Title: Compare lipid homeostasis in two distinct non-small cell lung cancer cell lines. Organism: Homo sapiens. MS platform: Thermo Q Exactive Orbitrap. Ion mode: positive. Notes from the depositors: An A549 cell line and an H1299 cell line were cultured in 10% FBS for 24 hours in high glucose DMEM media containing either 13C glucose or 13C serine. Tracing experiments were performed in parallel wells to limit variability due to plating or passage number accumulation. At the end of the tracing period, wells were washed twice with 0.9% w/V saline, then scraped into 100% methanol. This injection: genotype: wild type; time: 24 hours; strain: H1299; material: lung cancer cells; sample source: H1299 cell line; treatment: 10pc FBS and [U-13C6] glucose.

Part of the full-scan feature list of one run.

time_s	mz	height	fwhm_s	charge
772	794.6102	1.9e6	5	-
772	796.6163	1.7e6	4	-
772	797.6192	1.7e6	4	1
772	816.6025	1.5e6	5	-
772	815.5994	1.3e6	5	-
772	791.5999	1.2e6	3	-
772	883.5925	8.7e5	4	-
772	825.6329	7.5e5	4	-
772	530.5331	5.8e5	3	-
772	798.6447	5.6e5	5	-
772	517.4462	4.9e5	7	-
772	528.5264	4.8e5	5	-
772	948.9088	4.2e5	6	-
772	899.6016	4.1e5	4	-
772	848.6326	4.0e5	4	-
772	737.6167	3.9e5	3	-
772	532.5398	3.7e5	4	-
772	844.6190	3.3e5	4	-
772	696.5364	3.1e5	4	-
773	821.6192	2.7e6	4	1
773	819.6127	2.4e6	5	-
773	818.6090	2.3e6	5	-
773	817.6055	2.2e6	4	-
773	518.4927	1.2e6	4	1
773	536.5034	5.9e5	4	-
773	692.5223	5.7e5	8	-
773	546.5366	3.8e5	3	-
773	548.5437	3.5e5	3	-
773	820.6159	2.2e6	5	-
773	828.5508	5.1e5	9	1
773	529.5298	3.4e5	3	-
773	671.2810	3.2e5	5	-
774	824.6302	7.7e5	5	-
774	623.3858	7.3e5	4	1
774	799.6489	4.0e5	8	-
774	709.5790	3.8e5	5	-
775	1480.1546	2.9e6	5	1
775	1498.2148	1.7e6	5	-
775	768.5808	1.2e6	9	-
775	770.5886	1.2e6	6	-
